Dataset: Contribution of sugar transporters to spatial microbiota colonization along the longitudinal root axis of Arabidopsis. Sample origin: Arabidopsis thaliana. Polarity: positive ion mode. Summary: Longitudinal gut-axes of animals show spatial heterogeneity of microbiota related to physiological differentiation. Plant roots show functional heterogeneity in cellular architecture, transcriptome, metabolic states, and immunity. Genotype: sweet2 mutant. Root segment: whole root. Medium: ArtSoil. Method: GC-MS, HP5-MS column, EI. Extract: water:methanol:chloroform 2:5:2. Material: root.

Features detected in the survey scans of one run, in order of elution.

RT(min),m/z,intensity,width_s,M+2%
12.00,66.9,2.2e3,4,-
12.03,157.0,3.2e3,2,-
12.03,156.1,5.7e3,2,-
12.04,327.1,3.2e3,2,-
12.04,254.0,1.9e3,2,-
12.07,310.2,2.8e3,2,12
12.07,295.1,2.3e3,2,19
12.08,244.0,2.2e3,3,-
12.08,217.1,8.5e3,2,-
12.12,159.0,2.5e3,2,-
12.13,188.0,2.4e3,2,-
12.13,216.1,2.0e3,2,-
12.13,170.0,1.8e3,2,-
12.13,186.0,1.5e3,3,-
12.13,142.1,4.2e3,2,-
12.17,84.1,1.3e4,2,-
12.17,174.0,3.2e3,2,-
12.17,274.1,3.1e3,2,-
12.17,203.0,2.4e3,2,-
12.17,202.0,2.3e3,2,-
12.18,133.0,1.1e4,3,-
12.18,100.0,9.5e3,2,-
12.18,204.1,7.6e3,2,-
12.18,258.0,6.5e3,2,14
12.18,245.1,4.0e3,2,-
12.18,101.0,3.5e3,5,-
12.18,219.1,3.4e3,2,-
12.18,113.0,3.3e3,2,-
12.18,221.0,3.2e3,2,-
12.18,114.0,2.6e3,2,-
12.18,205.0,2.2e3,2,-
12.18,216.0,1.8e3,2,-
12.18,321.1,1.6e3,2,-
12.18,141.0,1.5e3,2,-
12.18,363.2,7.4e3,2,20
12.18,140.0,5.1e3,2,-
12.18,320.1,3.2e3,2,-
12.18,172.0,1.5e3,2,-
12.18,218.1,9.9e3,2,-
12.18,155.0,2.0e3,2,-
12.18,214.0,1.8e3,2,-
12.19,217.1,5.8e3,2,-
12.19,154.0,2.0e3,2,-
12.22,267.1,4.8e3,2,16
12.22,223.0,3.7e3,1,-
12.22,262.1,5.8e3,2,18
12.22,282.0,1.5e3,1,-
12.25,204.0,1.9e3,2,-
12.25,217.1,5.6e3,2,-
12.25,129.0,4.3e3,2,-
12.25,116.0,3.4e3,2,-
12.27,80.0,3.4e3,4,-
12.27,192.1,1.1e4,2,7
12.27,83.1,4.9e3,2,-
12.27,97.0,3.5e3,3,-
12.27,66.9,3.3e3,5,-
12.27,94.1,3.0e3,2,-
12.28,110.0,7.2e3,3,-
12.28,185.1,6.5e3,2,-
12.28,136.1,3.0e3,2,-
12.28,122.0,2.3e3,2,-
12.28,109.0,1.9e3,3,-
12.28,95.0,1.9e3,2,-
12.28,61.0,1.2e4,2,-
12.28,138.1,6.4e3,2,-
12.28,108.0,4.2e3,2,-
12.28,82.0,3.7e3,2,-
12.28,81.1,2.8e3,2,-
12.28,170.0,2.3e3,2,-
12.28,61.9,1.9e3,2,-
12.28,93.0,1.9e3,3,-
12.28,68.0,1.6e3,3,-
12.33,100.0,4.5e3,2,-
12.33,202.0,2.1e3,2,-
12.33,232.0,2.0e3,2,-
12.33,216.1,1.1e4,2,-
12.33,231.1,6.3e3,2,-
12.33,218.0,5.3e3,2,-
12.33,172.1,3.7e3,2,-
12.33,114.1,3.5e3,2,-
12.33,141.0,2.3e3,2,-
12.34,303.2,5.9e3,2,29
12.34,213.1,3.0e3,2,-
12.34,220.0,1.6e3,2,-
12.34,217.1,5.7e3,2,-
12.34,204.1,4.8e3,2,-
12.34,333.1,3.5e3,1,20
12.35,175.1,3.7e3,3,-
12.35,197.0,2.8e3,2,-
12.35,286.1,1.7e3,2,-
12.37,397.2,7.4e3,2,12
12.37,285.0,2.3e3,2,-
12.37,377.1,5.9e3,2,8
12.37,129.0,4.3e3,3,-
12.38,117.0,9.8e3,3,-
12.38,215.0,1.6e3,2,-
12.38,246.1,1.5e3,2,-
12.38,145.0,2.1e3,2,-
12.39,257.2,1.1e4,2,12
12.41,211.0,3.8e3,3,-
